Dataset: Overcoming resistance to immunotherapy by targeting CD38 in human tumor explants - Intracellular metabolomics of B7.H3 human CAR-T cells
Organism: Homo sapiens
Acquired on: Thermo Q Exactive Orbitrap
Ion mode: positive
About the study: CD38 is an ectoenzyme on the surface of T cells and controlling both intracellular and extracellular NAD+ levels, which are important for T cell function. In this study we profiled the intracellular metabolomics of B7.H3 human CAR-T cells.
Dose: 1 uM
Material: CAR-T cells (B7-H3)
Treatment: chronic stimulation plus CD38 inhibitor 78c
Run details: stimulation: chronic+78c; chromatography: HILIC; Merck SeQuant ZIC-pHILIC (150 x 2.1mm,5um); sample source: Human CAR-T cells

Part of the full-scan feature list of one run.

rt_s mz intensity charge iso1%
234 202.109 1.1e6 - -
234 145.097 1.1e6 - -
234 144.113 1.1e6 - -
234 141.077 1.1e6 - -
234 191.093 1.0e6 - -
234 153.077 1.0e6 - -
234 177.114 1.0e6 - -
234 142.098 9.9e5 - -
234 195.124 9.6e5 - -
234 209.103 9.4e5 - -
234 218.103 9.4e5 - -
234 178.109 9.3e5 - -
234 168.077 9.3e5 - -
234 142.061 9.3e5 - -
234 232.120 9.2e5 - -
234 205.109 9.1e5 - -
234 195.088 8.4e5 - -
234 114.066 8.4e5 - -
234 183.088 8.3e5 - -
234 183.125 8.1e5 - -
234 176.093 8.0e5 - -
234 234.135 7.5e5 - -
234 158.093 7.5e5 - -
234 130.098 7.4e5 - -
234 189.114 7.4e5 - -
234 223.119 7.2e5 - -
234 124.051 7.2e5 - -
234 161.083 6.9e5 - -
234 131.082 6.9e5 - -
234 178.098 6.4e5 - -
234 134.072 6.4e5 - -
234 116.082 6.4e5 - -
234 211.119 6.3e5 - -
234 192.125 6.3e5 - -
234 216.125 6.3e5 - -
234 204.125 6.1e5 - -
234 272.124 6.0e5 - -
234 233.115 5.8e5 - -
234 200.103 5.7e5 - -
234 259.130 5.7e5 - -
234 263.124 5.7e5 - -
234 199.119 5.4e5 - -
234 221.104 5.3e5 - -
234 187.098 5.3e5 - -
234 219.124 5.2e5 - -
234 129.103 5.2e5 - -
234 162.103 5.1e5 - -
234 144.077 5.0e5 - -
234 177.077 4.8e5 - -
234 173.083 4.8e5 - -
234 286.141 4.5e5 - -
234 207.088 4.4e5 - -
234 248.151 4.3e5 - -
234 108.056 4.3e5 - -
234 240.098 4.3e5 - -
234 113.082 4.2e5 - -
234 241.119 4.2e5 - -
234 198.088 4.1e5 - -
234 258.097 4.1e5 - -
234 203.093 4.0e5 - -
234 235.119 4.0e5 - -
234 244.120 4.0e5 - -
234 231.135 4.0e5 - -
234 156.113 3.8e5 - -
234 214.109 3.6e5 - -
234 172.072 3.5e5 - -
234 99.092 3.5e5 - -
234 191.129 3.4e5 - -
234 260.114 3.1e5 - -
234 117.102 2.9e5 - -
234 157.072 2.8e5 - -
234 115.050 2.7e5 - -
234 260.125 2.7e5 - -
234 173.092 2.7e5 - -
234 187.108 2.6e5 - -
234 219.088 2.6e5 - -
234 265.130 2.5e5 - -
234 167.129 2.3e5 - -
235 148.061 1.5e6 - -
235 210.088 5.2e5 - -
235 124.040 4.4e5 - -
235 132.066 4.0e5 - -
235 240.087 2.7e5 - -
236 296.124 2.0e6 - -
236 310.113 1.7e6 1 15
236 127.050 1.6e6 - -
236 155.045 1.5e6 - -
236 343.064 1.2e6 - -
236 197.056 1.1e6 - -
236 72.044 3.9e5 - -
237 200.092 8.9e5 - -
237 394.146 3.6e5 - -
237 338.109 2.6e5 - -
238 174.076 1.5e6 - -
238 175.083 1.1e6 - -
238 272.077 7.0e5 - -
238 197.065 6.6e5 - -
239 196.061 2.1e6 - -
239 375.143 3.7e5 - -
239 312.119 2.5e5 - -
240 180.153 6.5e5 - -
240 180.062 3.8e5 - -
242 217.082 2.0e6 - -
242 335.106 6.7e5 - -
242 365.096 5.1e5 - -
242 295.033 2.7e5 - -
243 119.082 1.3e6 - -
243 87.092 7.6e5 - -
243 180.071 6.8e5 - -
243 186.149 2.4e5 - -
244 154.050 5.6e5 - -
244 391.175 5.3e5 - -
244 297.128 3.7e5 - -
244 470.130 2.6e5 - -
245 74.060 2.1e6 - -
245 180.151 1.2e6 - -
245 243.061 1.1e6 - -
245 114.055 6.0e5 - -
245 327.119 4.7e5 - -
245 286.057 3.0e5 - -
246 230.066 2.3e6 - -
246 229.082 1.9e6 - -
246 180.074 1.0e6 - -
246 254.064 9.6e5 - -
246 471.127 5.0e5 - -
246 190.071 4.4e5 - -
246 212.056 4.2e5 - -
246 319.114 4.1e5 - -
246 227.122 2.9e5 - -
246 253.081 2.7e5 - -
246 171.041 2.4e5 - -
247 367.152 2.2e6 1 17
247 180.098 2.0e6 - -
247 283.064 1.5e6 - -
247 444.143 1.4e6 1 21
247 173.064 7.6e5 - -
247 241.082 6.6e5 - -
247 258.074 4.6e5 - -
247 198.186 3.2e5 - -
247 306.042 2.8e5 - -
247 336.056 2.6e5 - -
249 180.022 1.2e6 - -
249 72.044 8.3e5 - -
249 301.041 8.1e5 - -
249 419.147 3.8e5 - -
249 443.146 3.5e5 - -
249 274.090 3.4e5 - -
249 214.119 2.8e5 - -
249 98.060 2.4e5 - -
250 180.113 6.6e5 - -
250 180.060 6.2e5 - -
250 88.039 5.3e5 - -
250 231.069 2.7e5 - -
251 206.103 1.1e6 - -
251 155.093 8.8e5 - -
251 217.120 7.4e5 - -
251 117.066 6.5e5 - -
251 145.097 5.9e5 - -
251 197.104 5.3e5 - -
251 121.069 4.1e5 - -
251 180.124 3.4e5 - -
251 236.114 3.3e5 - -
251 152.119 2.8e5 - -
251 180.053 2.6e5 - -
252 180.151 1.2e6 - -
252 161.056 3.6e5 - -
253 140.107 9.5e5 - -
253 550.088 3.7e5 - -
253 169.070 3.1e5 - -
253 267.145 2.4e5 - -
254 472.110 2.2e6 1 18
254 367.140 1.8e6 - -
254 72.044 7.7e5 - -
254 366.156 6.6e5 - -
254 147.088 5.5e5 - -
254 391.102 5.1e5 - -
254 217.105 4.9e5 - -
254 467.109 3.4e5 - -
254 390.118 2.8e5 - -
254 103.039 2.5e5 - -
256 386.147 2.1e6 1 20
256 203.053 1.4e6 - -
256 490.121 1.2e6 1 22
256 471.113 1.1e6 - -
256 445.127 9.0e5 1 20
256 548.201 7.7e5 1 28
256 307.026 7.6e5 - -
256 205.087 7.2e5 - -
256 301.075 6.5e5 - -
256 271.113 6.3e5 - -
256 224.094 4.2e5 - -
256 652.173 3.6e5 - -
256 306.030 3.6e5 - -
256 229.056 3.4e5 - -
256 267.034 3.1e5 - -
256 285.045 2.4e5 - -
257 489.125 6.2e5 - -
257 385.151 6.1e5 - -
257 659.163 4.6e5 - -
257 556.186 4.4e5 - -
257 275.088 4.3e5 - -
257 351.110 4.3e5 - -
257 660.160 4.1e5 - -
257 380.049 3.9e5 - -
257 249.024 3.3e5 - -
257 495.077 2.8e5 - -
257 555.202 2.7e5 - -
257 285.060 2.6e5 - -
258 119.082 1.3e6 - -
258 180.153 8.5e5 - -
258 87.092 8.4e5 - -
258 180.066 5.4e5 - -
258 547.204 2.5e5 - -
258 229.199 2.4e5 - -
259 111.092 1.4e6 - -
259 139.098 1.3e6 - -
259 180.024 1.2e6 - -
259 188.092 1.2e6 - -
259 202.109 1.1e6 - -
259 139.087 1.1e6 - -
259 144.113 1.1e6 - -
259 161.082 7.5e5 - -
259 153.077 7.1e5 - -
259 121.076 7.0e5 - -
259 135.067 6.1e5 - -
259 143.075 5.2e5 - -
259 146.045 4.9e5 - -
259 127.039 4.6e5 - -
259 229.120 4.5e5 - -
259 164.056 4.0e5 - -
259 156.114 3.7e5 - -
259 219.135 3.4e5 - -
259 206.093 2.5e5 - -
260 177.114 9.2e5 - -
260 144.079 6.0e5 - -
260 362.038 5.9e5 - -
260 331.131 5.6e5 - -
260 123.057 4.7e5 - -
260 354.120 3.3e5 - -
260 152.119 2.8e5 - -
260 148.983 2.4e5 - -
261 143.087 5.9e5 - -
261 126.075 5.4e5 - -
261 187.089 3.2e5 - -
261 341.098 2.7e5 - -
262 154.098 2.3e6 - -
262 163.098 1.8e6 - -
262 179.093 1.7e6 - -
262 193.109 1.6e6 - -
262 155.093 1.4e6 - -
262 150.103 1.3e6 - -
262 167.093 1.3e6 - -
262 169.109 1.3e6 - -
262 138.103 1.3e6 - -
262 181.109 1.2e6 - -
262 175.098 1.2e6 - -
262 220.119 1.2e6 - -
262 217.120 1.2e6 - -
262 165.114 1.1e6 - -
262 123.067 1.1e6 - -
262 170.093 1.1e6 - -
262 184.108 1.1e6 - -
262 194.104 1.0e6 - -
262 156.077 1.0e6 - -
262 178.109 9.8e5 - -
262 208.120 9.3e5 - -
262 191.093 9.2e5 - -
262 197.104 8.5e5 - -
262 205.109 8.4e5 - -
262 232.120 8.3e5 - -
262 165.077 8.2e5 - -
262 117.066 7.5e5 - -
262 195.124 7.0e5 - -
262 151.087 6.9e5 - -
262 195.088 6.8e5 - -
262 176.093 6.7e5 - -
262 234.135 6.7e5 - -
262 141.077 6.5e5 - -
262 153.114 6.2e5 - -
262 124.051 6.0e5 - -
262 259.130 6.0e5 - -
262 192.125 5.8e5 - -
262 246.135 5.4e5 - -
262 162.103 5.3e5 - -
262 189.114 5.3e5 - -
262 172.109 5.2e5 - -
262 235.131 5.2e5 - -
262 211.119 5.1e5 - -
262 129.102 4.5e5 - -
262 131.082 4.4e5 - -
262 219.099 4.1e5 - -
262 116.082 4.1e5 - -
262 113.082 3.7e5 - -
262 123.092 3.3e5 - -
262 176.082 3.1e5 - -
262 230.103 3.0e5 - -
262 316.151 3.0e5 - -
262 225.135 3.0e5 - -
262 224.103 2.9e5 - -
262 241.119 2.8e5 - -
262 298.141 2.8e5 - -
262 255.135 2.7e5 - -
262 255.145 2.7e5 - -
264 206.103 1.7e6 - -
264 192.087 1.6e6 - -
264 168.066 1.2e6 - -
264 218.104 6.3e5 - -
264 84.045 5.2e5 - -
264 214.109 4.0e5 - -
265 144.079 6.6e5 - -
265 180.104 5.9e5 - -
265 296.100 2.5e5 - -
266 115.087 2.2e6 - -
266 107.061 1.2e6 - -
266 187.072 1.0e6 - -
266 327.130 6.9e5 - -
266 210.044 2.4e5 - -
267 137.059 2.8e5 - -
268 143.088 5.5e5 - -
269 326.135 2.5e5 - -
269 335.126 2.3e5 - -
271 230.066 1.4e6 1 12
271 353.117 1.2e6 - -
271 199.072 6.9e5 - -
271 254.114 6.2e5 - -
271 202.071 6.0e5 - -
271 247.115 3.0e5 - -
271 261.048 2.7e5 - -
271 156.139 2.7e5 - -
272 164.119 2.1e6 1 13
272 261.108 1.6e6 - -
272 217.082 1.5e6 - -
272 148.087 1.1e6 - -
272 128.034 1.1e6 - -
272 200.103 6.4e5 - -
272 203.220 3.8e5 - -
272 192.077 3.1e5 - -
272 287.124 2.8e5 - -
272 277.130 2.4e5 - -
273 141.066 2.2e6 1 10
273 403.135 1.8e6 1 19
273 173.092 1.8e6 1 10
273 182.129 1.4e6 - -
273 282.109 5.3e5 - -
273 281.113 3.1e5 - -
274 222.149 2.4e5 - -
275 119.082 2.2e6 - -
275 126.103 1.6e6 - -
275 164.082 1.2e6 - -
275 155.093 9.9e5 - -
275 87.092 8.4e5 - -
275 87.055 8.4e5 - -
275 205.091 5.5e5 - -
275 99.092 4.6e5 - -
275 236.114 3.1e5 - -
275 84.056 3.1e5 - -
275 320.098 3.0e5 - -
275 124.051 2.9e5 - -
275 252.098 2.8e5 - -
275 233.115 2.7e5 - -
275 258.170 2.7e5 - -
275 90.092 2.3e5 - -
276 137.082 2.3e6 - -
276 167.093 9.8e5 - -
276 169.109 7.1e5 - -
276 181.109 6.2e5 - -
276 142.098 5.0e5 - -
276 142.061 4.7e5 - -
276 183.088 4.0e5 - -
276 198.124 3.8e5 - -
276 256.130 3.8e5 - -
276 168.150 2.9e5 - -
276 219.125 2.6e5 - -
276 222.135 2.4e5 - -
278 97.076 2.2e6 - -
278 111.056 1.9e6 - -
278 198.088 1.2e6 - -
278 117.066 1.0e6 - -
278 145.097 9.8e5 - -
278 170.093 9.7e5 - -
278 156.077 7.7e5 - -
278 233.163 6.2e5 - -
278 89.071 6.2e5 - -
278 141.077 6.1e5 - -
278 271.045 5.4e5 - -
278 102.066 5.3e5 - -
278 117.081 5.2e5 - -
278 116.079 4.1e5 - -
278 75.055 3.2e5 - -
278 166.073 3.2e5 - -
278 230.145 2.8e5 - -
278 247.130 2.8e5 - -
278 115.063 2.6e5 - -
279 118.082 8.6e5 - -
279 328.140 2.8e5 - -
279 113.082 2.4e5 - -
280 128.034 2.0e6 - -
280 352.064 1.1e6 1 16
280 402.115 8.4e5 - -
280 197.092 5.6e5 - -
